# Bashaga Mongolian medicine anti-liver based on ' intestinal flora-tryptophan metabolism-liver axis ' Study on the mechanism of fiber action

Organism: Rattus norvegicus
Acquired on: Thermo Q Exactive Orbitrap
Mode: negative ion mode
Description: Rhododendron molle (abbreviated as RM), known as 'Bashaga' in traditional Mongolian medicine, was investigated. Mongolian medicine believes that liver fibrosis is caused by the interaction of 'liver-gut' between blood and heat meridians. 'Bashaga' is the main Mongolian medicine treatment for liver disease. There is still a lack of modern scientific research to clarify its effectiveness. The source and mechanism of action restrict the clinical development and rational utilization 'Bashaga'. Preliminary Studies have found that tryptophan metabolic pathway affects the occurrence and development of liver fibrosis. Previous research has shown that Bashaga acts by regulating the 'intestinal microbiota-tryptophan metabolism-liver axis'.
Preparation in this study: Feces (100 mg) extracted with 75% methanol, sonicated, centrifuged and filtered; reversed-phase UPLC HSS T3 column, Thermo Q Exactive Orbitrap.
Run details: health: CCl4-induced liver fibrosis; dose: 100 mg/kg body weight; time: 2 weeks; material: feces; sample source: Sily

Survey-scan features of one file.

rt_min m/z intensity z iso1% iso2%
6.97 219.845 1.4e5 - - -
6.97 481.354 7.6e4 - - -
6.97 215.868 6.2e4 - - -
6.97 557.351 6.0e4 - - -
6.97 671.340 5.8e4 - - -
6.97 337.169 5.4e4 - - -
6.97 201.905 4.0e4 - - -
6.97 229.915 3.5e4 - - -
6.97 190.858 3.2e4 - - -
6.97 540.361 3.2e4 - - -
7.00 538.187 3.4e5 - - -
7.00 537.324 1.8e5 - - -
7.00 467.337 1.4e5 - - -
7.00 441.300 1.2e5 - - -
7.00 221.842 9.3e4 - - -
7.00 125.872 8.7e4 - - -
7.00 243.196 8.4e4 - - -
7.00 427.285 7.1e4 - - -
7.00 207.836 7.1e4 - - -
7.00 308.864 6.3e4 - - -
7.00 211.921 3.7e4 - - -
7.00 401.087 3.6e4 - - -
7.00 359.225 3.4e4 - - -
7.00 411.880 2.4e4 - - -
7.04 193.910 2.2e5 - - -
7.04 487.306 1.6e5 1 36 -
7.04 587.322 1.6e5 - - -
7.04 104.927 1.6e5 - - -
7.04 323.222 1.0e5 - - -
7.04 146.922 9.3e4 - - -
7.04 257.212 7.0e4 - - -
7.04 188.932 6.7e4 - - -
7.04 343.249 5.9e4 - - -
7.04 197.909 5.9e4 - - -
7.04 443.280 5.5e4 - - -
7.04 127.869 5.3e4 - - -
7.04 123.893 5.2e4 - - -
7.04 431.316 5.1e4 - - -
7.04 491.374 4.9e4 - - -
7.04 157.862 4.6e4 - - -
7.04 232.858 4.4e4 - - -
7.04 241.911 4.2e4 - - -
7.04 567.390 3.9e4 - - -
7.04 142.867 3.5e4 - - -
7.04 349.867 3.4e4 - - -
7.08 149.912 3.9e5 - - -
7.08 239.903 3.8e5 - - -
7.08 103.919 3.7e5 - - -
7.08 207.918 3.2e5 - - -
7.08 222.829 3.2e5 - - -
7.08 501.322 2.9e5 1 38 -
7.08 473.363 2.8e5 1 41 -
7.08 180.918 2.7e5 - - -
7.08 102.947 2.6e5 - - -
7.08 209.948 2.5e5 1 14 18
7.08 249.149 2.4e5 - - -
7.08 240.902 2.4e5 - - -
7.08 517.316 2.3e5 1 27 -
7.08 336.858 1.9e5 - - -
7.08 614.330 1.9e5 - - -
7.08 324.846 1.8e5 - - -
7.08 606.192 1.6e5 - - -
7.08 247.892 1.5e5 - - -
7.08 263.165 1.5e5 - - -
7.08 568.217 1.4e5 - - -
7.08 307.856 1.4e5 - - -
7.08 604.194 1.4e5 - - -
7.08 215.880 1.1e5 - - -
7.08 723.380 1.1e5 1 42 -
7.08 205.839 1.0e5 - - -
7.08 180.899 1.0e5 - - -
7.08 549.344 1.0e5 - - -
7.08 213.882 1.0e5 - - -
7.08 129.974 1.0e5 - - -
7.08 176.836 9.4e4 - - -
7.08 237.222 8.6e4 - - -
7.08 244.896 7.1e4 - - -
7.08 136.909 7.0e4 - - -
7.08 297.827 6.4e4 - - -
7.08 249.848 6.3e4 - - -
7.08 246.895 6.2e4 - - -
7.08 218.876 6.1e4 - - -
7.08 411.215 5.8e4 - - -
7.08 314.817 5.7e4 - - -
7.08 249.892 5.5e4 - - -
7.08 275.906 5.3e4 - - -
7.08 426.294 5.1e4 - - -
7.08 262.858 4.8e4 - - -
7.08 116.920 4.8e4 - - -
7.08 222.913 4.1e4 - - -
7.08 105.959 4.0e4 - - -
7.08 182.918 3.8e4 - - -
7.08 287.798 3.7e4 - - -
7.08 212.987 3.7e4 - - -
7.08 237.061 3.7e4 - - -
7.08 353.848 3.3e4 - - -
7.11 224.826 3.0e5 - - -
7.11 201.801 2.3e5 - - -
7.11 557.313 1.0e5 - - -
7.11 226.823 1.0e5 - - -
